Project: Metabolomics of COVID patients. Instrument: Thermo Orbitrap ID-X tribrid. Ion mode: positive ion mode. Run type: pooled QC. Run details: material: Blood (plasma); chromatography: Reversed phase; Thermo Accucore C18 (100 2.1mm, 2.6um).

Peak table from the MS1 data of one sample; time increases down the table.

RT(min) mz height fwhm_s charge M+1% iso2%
2.96 79.0214 6.2e5 4 - - -
2.96 161.0822 1.5e5 5 - - -
2.97 235.1013 4.1e5 12 - - -
2.97 254.1612 2.9e5 4 - - -
2.97 321.0858 2.7e5 3 - - -
2.97 235.1028 2.2e5 3 - - -
2.98 284.1494 2.5e5 5 - - -
2.98 522.0890 2.0e5 23 - - -
2.99 326.0873 3.3e5 6 - - -
3.01 77.0387 4.1e5 2 - - -
3.01 202.1439 3.0e5 4 - - -
3.02 316.0965 3.6e5 4 - - -
3.02 166.5277 2.1e5 2 - - -
3.03 453.0829 3.9e5 5 - - -
3.03 250.0388 3.3e5 5 - - -
3.03 73.8163 1.6e5 4 - - -
3.04 94.0415 8.0e5 5 - - -
3.04 102.0466 4.3e5 4 - - -
3.04 331.1655 3.3e5 3 - - -
3.04 119.0731 3.3e5 5 - - -
3.04 118.0652 3.1e5 5 - - -
3.04 148.0757 2.5e5 5 - - -
3.05 91.0544 1.3e6 6 - - -
3.05 79.0544 1.2e6 5 - - -
3.05 511.0886 1.0e6 7 1 25 -
3.05 93.0701 9.6e5 5 - - -
3.05 77.0388 6.8e5 3 - - -
3.05 109.0650 4.2e5 4 - - -
3.05 331.0539 1.9e5 6 - - -
3.06 293.0884 6.7e5 7 - - -
3.06 188.0683 6.5e5 5 - - -
3.06 235.0855 4.6e5 4 - - -
3.06 135.0805 3.6e5 7 - - -
3.06 165.0787 3.0e5 4 - - -
3.06 105.0701 2.8e5 7 - - -
3.06 173.5358 2.5e5 7 - - -
3.06 664.3469 2.3e5 5 - - -
3.06 165.4930 1.8e5 7 - - -
3.08 324.1556 5.1e5 5 - - -
3.08 279.1012 4.5e5 4 - - -
3.08 250.1286 3.3e5 4 - - -
3.08 384.1221 2.9e5 5 - - -
3.08 316.0834 2.8e5 12 - - -
3.08 220.0639 2.6e5 12 - - -
3.08 166.6828 2.4e5 7 - - -
3.08 234.1086 2.3e5 2 - - -
3.08 217.1184 6.0e5 4 - - -
3.08 447.1069 5.8e5 6 - - -
3.10 199.1077 3.1e5 3 - - -
3.10 127.0502 1.8e5 4 - - -
3.11 184.0604 1.6e5 8 - - -
3.12 190.0903 4.3e5 19 - - -
3.12 124.0758 3.0e5 3 - - -
3.12 166.0281 3.0e5 3 - - -
3.12 522.0891 2.8e5 7 - - -
3.12 293.0827 2.1e5 3 - - -
3.12 230.1387 2.0e5 6 - - -
3.13 293.0890 6.7e5 17 - - -
3.13 270.1700 3.9e5 4 - - -
3.13 144.9921 3.1e5 9 - - -
3.13 261.1557 2.0e5 3 - - -
3.13 166.5277 1.9e5 9 - - -
3.14 235.0980 5.5e5 17 - - -
3.14 122.0965 1.9e5 6 - - -
3.14 144.0655 1.8e5 6 - - -
3.15 175.0313 7.7e5 12 2 17 -
3.15 189.1233 1.8e5 5 - - -
3.16 102.0551 1.4e6 5 - - -
3.16 152.0705 1.1e6 2 - - -
3.16 98.9844 9.4e5 30 - - -
3.16 221.0050 3.3e5 7 - - -
3.16 117.0548 2.0e5 22 - - -
3.16 293.1133 1.9e5 6 - - -
3.16 364.0987 1.7e5 6 - - -
3.16 189.0071 1.6e5 8 - - -
3.16 118.0500 1.6e5 17 - - -
3.17 180.1383 6.2e5 9 - - -
3.17 84.0446 6.1e5 5 - - -
3.17 208.1002 4.2e5 4 - - -
3.17 137.0459 3.0e5 4 - - -
3.17 199.1805 2.1e5 69 - - -
3.17 165.0659 1.7e5 4 - - -
3.18 130.9653 6.2e5 399 - - -
3.19 271.0926 5.7e5 5 1 18 -
3.19 131.0856 2.5e5 11 - - -
3.20 153.0658 3.0e5 12 - - -
3.20 88.9528 1.9e5 10 - - -
3.22 388.1349 8.6e5 7 1 17 -
3.22 263.0874 5.7e5 107 - - -
3.22 235.0854 4.4e5 11 - - -
3.22 241.0932 2.9e5 4 - - -
3.22 130.0863 1.9e5 15 - - -
3.22 148.0394 1.6e5 5 - - -
3.23 493.1815 6.5e5 6 1 24 -
3.23 167.0564 6.5e5 4 - - -
3.23 229.1547 2.8e5 5 - - -
3.23 655.1978 2.5e5 5 1 43 -
3.24 350.0845 1.9e6 6 1 17 -
3.24 347.0760 7.8e5 5 2 39 -
3.24 366.0494 6.9e5 7 1 16 -
3.24 293.1079 6.9e5 19 - - -
3.24 235.1006 5.9e5 2 - - -
3.24 293.1064 5.4e5 17 - - -
3.24 182.0673 3.7e5 5 - - -
3.24 373.1604 1.7e5 5 - - -
3.24 384.0222 1.7e5 7 - - -
3.24 461.1399 1.7e5 6 - - -
3.24 177.0907 1.5e5 8 - - -
3.24 180.1019 1.5e5 5 - - -
3.25 345.1292 8.3e5 7 1 18 -
3.25 412.0550 7.7e5 7 1 16 -
3.25 241.0697 5.2e5 6 2 25 -
3.25 110.0602 4.5e5 7 - - -
3.25 216.0689 3.7e5 6 - - -
3.25 427.1710 2.5e5 5 - - -
3.25 366.0583 2.4e5 5 - - -
3.25 384.0601 1.7e5 9 - - -
3.26 384.1222 4.0e5 5 1 25 -
3.26 202.1438 3.8e5 5 - - -
3.26 329.5739 3.3e5 8 2 31 -
3.26 504.1821 2.9e5 7 - - -
3.26 131.9614 2.1e5 13 - - -
3.26 235.0812 1.6e5 8 - - -
3.28 160.0605 1.2e6 36 - - -
3.29 84.0446 6.1e5 32 - - -
3.30 183.0513 4.4e5 5 - - -
3.30 261.1557 2.1e5 4 - - -
3.30 152.9692 1.7e5 20 - - -
3.31 186.0583 1.2e6 5 1 9 -
3.31 293.0883 7.9e5 7 - - -
3.31 235.0855 5.6e5 6 - - -
3.31 297.1081 1.6e5 5 - - -
3.32 102.0551 1.6e6 10 - - -
3.32 218.1387 1.8e5 5 - - -
3.33 311.1319 1.8e5 6 - - -
3.34 357.0082 1.8e5 22 - - -
3.34 295.1287 1.6e5 5 - - -
3.35 221.0921 1.1e6 6 - - -
3.35 310.1286 1.1e6 7 - - -
3.35 146.1176 3.7e5 5 - - -
3.35 118.0500 1.8e5 8 - - -
3.36 116.9860 1.7e6 15 - - -
3.36 237.0869 1.3e6 5 1 11 -
3.36 243.0797 3.5e5 5 - - -
3.36 187.1077 2.6e5 4 - - -
3.36 367.9912 2.1e5 19 - - -
3.36 192.0325 1.9e5 19 - - -
3.37 186.1125 7.7e5 4 1 8 -
3.37 293.0884 6.6e5 11 - - -
3.37 258.0907 6.0e5 4 - - -
3.37 132.1020 5.4e5 29 - - -
3.37 235.0855 4.6e5 5 - - -
3.37 142.0863 3.8e5 5 - - -
3.37 107.0493 2.8e5 10 - - -
3.37 209.0897 1.7e5 3 - - -
3.38 199.1078 3.7e5 7 - - -
3.38 344.3423 2.0e5 21 - - -
3.38 318.1119 1.8e5 4 - - -
3.38 166.5277 1.5e5 12 - - -
3.39 102.1279 9.5e5 26 1 9 -
3.39 114.0915 1.7e5 7 - - -
3.40 102.0551 1.6e6 6 - - -
3.40 173.1285 1.7e5 6 - - -
3.41 98.0602 2.3e5 3 - - -
3.42 221.1262 2.5e5 8 - - -
3.43 218.1176 2.9e5 3 - - -
3.44 184.0282 1.7e6 7 1 5 -
3.44 101.0728 7.8e5 7 - - -
3.44 293.1083 6.0e5 6 - - -
3.44 290.6005 2.4e5 4 - - -
3.44 168.5833 1.5e5 3 - - -
3.45 283.0967 5.5e5 5 - - -
3.45 199.1442 4.3e5 6 - - -
3.45 69.0337 2.3e5 8 - - -
3.45 101.0598 2.3e5 9 - - -
3.46 293.1124 2.0e5 15 - - -
3.47 167.0564 8.0e5 4 - - -
3.47 169.0972 7.0e5 6 - - -
3.47 235.0851 4.4e5 8 - - -
3.47 222.0955 1.6e5 4 - - -
3.47 171.0629 1.5e5 5 - - -
3.47 439.4262 5.3e5 6 2 26 -
3.47 153.0407 1.5e5 3 - - -
3.48 125.0711 1.0e6 6 - - -
3.48 211.1078 5.5e5 4 - - -
3.49 170.1177 2.5e5 6 - - -
3.50 102.0551 1.4e6 6 - - -
3.50 244.0141 4.2e5 29 - - -
3.51 203.0228 6.9e5 5 - - -
3.51 158.0271 3.0e5 4 - - -
3.51 223.1078 1.6e5 4 - - -
3.51 302.1714 1.5e5 3 - - -
3.52 366.1117 4.7e5 5 - - -
3.52 349.0852 3.7e5 4 - - -
3.53 348.1036 7.7e5 5 1 16 -
3.53 293.0904 5.7e5 2 - - -
3.54 318.1120 1.6e5 3 - - -
3.55 302.1599 7.1e5 5 1 14 -
3.55 229.1547 3.6e5 5 - - -
3.57 235.0855 5.1e5 15 - - -
